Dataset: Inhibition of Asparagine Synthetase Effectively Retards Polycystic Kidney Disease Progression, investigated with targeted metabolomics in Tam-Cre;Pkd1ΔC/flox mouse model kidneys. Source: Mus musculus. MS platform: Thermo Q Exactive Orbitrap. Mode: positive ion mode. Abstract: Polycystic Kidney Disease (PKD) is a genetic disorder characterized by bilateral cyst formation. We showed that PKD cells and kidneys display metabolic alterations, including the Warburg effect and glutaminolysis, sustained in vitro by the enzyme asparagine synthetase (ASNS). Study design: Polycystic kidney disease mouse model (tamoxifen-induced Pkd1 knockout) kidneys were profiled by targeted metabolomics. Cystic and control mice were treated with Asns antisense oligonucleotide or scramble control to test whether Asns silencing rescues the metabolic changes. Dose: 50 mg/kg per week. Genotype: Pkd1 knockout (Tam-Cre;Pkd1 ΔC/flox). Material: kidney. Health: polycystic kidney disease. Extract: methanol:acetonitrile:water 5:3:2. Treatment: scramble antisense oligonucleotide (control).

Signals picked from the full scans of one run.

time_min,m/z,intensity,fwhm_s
3.20,110.522,1.1e5,3
3.20,124.051,9.0e4,6
3.20,134.071,8.8e4,2
3.20,669.957,7.9e4,3
3.20,97.076,1.2e6,5
3.20,72.081,2.0e5,8
3.20,117.066,9.2e4,8
3.20,87.092,1.8e6,2
3.20,126.103,1.0e6,5
3.20,70.065,4.1e5,2
3.20,151.098,3.5e5,15
3.20,125.107,2.3e5,2
3.20,169.145,1.8e5,6
3.21,724.513,1.1e5,2
3.21,645.466,3.6e5,2
3.21,647.943,1.1e5,2
3.22,702.500,9.6e4,2
3.22,926.269,9.1e4,7
3.22,925.271,8.3e4,11
3.23,136.087,4.5e5,1
3.23,112.063,7.8e4,5
3.23,123.079,1.1e6,9
3.23,101.071,8.7e5,5
3.23,95.061,6.0e5,9
3.23,96.068,3.1e5,11
3.23,107.061,3.0e5,9
3.23,84.081,2.7e5,14
3.23,96.056,2.0e5,8
3.23,108.068,1.9e5,6
3.23,82.053,1.9e5,9
3.23,72.044,1.3e5,5
3.23,141.085,9.4e4,8
3.23,162.090,8.6e4,7
3.24,623.453,3.1e5,2
3.24,625.930,1.2e5,2
3.24,924.270,1.1e5,9
3.24,680.487,9.5e4,2
3.24,601.440,3.4e5,2
3.24,603.917,1.2e5,2
3.25,126.103,8.6e5,3
3.25,628.195,2.9e5,2
3.25,135.079,1.4e5,11
3.25,110.522,1.3e5,3
3.25,658.474,9.2e4,2
3.26,579.426,3.4e5,2
3.26,581.904,1.2e5,2
3.28,612.181,8.9e4,12
3.29,202.078,8.3e5,2
3.29,557.413,3.9e5,2
3.29,559.891,1.3e5,3
3.29,344.262,3.7e5,3
3.29,422.384,1.4e5,3
3.30,427.339,1.5e5,4
3.30,537.878,1.4e5,3
3.30,202.078,8.5e5,1
3.31,123.079,7.1e5,3
3.31,535.400,4.1e5,2
3.32,515.865,1.5e5,2
3.33,513.387,3.6e5,2
3.33,611.185,1.2e5,14
3.34,87.092,1.4e6,6
3.34,97.076,1.0e6,5
3.35,491.374,3.7e5,2
3.35,493.852,1.7e5,2
3.35,610.184,2.4e5,13
3.36,101.035,6.2e5,8
3.37,469.361,2.0e5,2
3.37,471.838,1.1e5,3
3.38,110.522,1.2e5,2
3.38,111.092,1.0e6,5
3.38,153.113,6.8e5,2
3.38,155.129,2.9e5,5
3.38,152.118,2.0e5,12
3.38,181.145,1.3e5,2
3.38,142.134,9.3e4,2
3.38,164.118,8.0e4,6
3.39,87.092,1.8e6,1
3.39,128.118,1.6e6,8
3.39,97.076,1.3e6,4
3.39,101.071,1.1e6,4
3.39,112.087,7.3e5,5
3.39,99.092,4.7e5,8
3.39,151.098,4.3e5,4
3.39,136.087,4.2e5,2
3.39,149.082,3.8e5,8
3.39,101.108,2.1e5,5
3.39,125.107,2.1e5,3
3.41,596.408,8.7e4,3
3.41,540.159,2.1e5,7
3.41,139.123,9.6e4,3
3.42,177.113,2.2e5,15
3.42,152.082,1.3e5,5
3.42,174.090,1.2e5,6
3.42,123.079,1.1e6,5
3.42,163.098,1.0e6,12
3.42,179.093,5.6e5,2
3.42,176.106,3.4e5,5
3.42,202.109,3.1e5,5
3.42,167.093,2.8e5,16
3.42,197.103,1.2e5,4
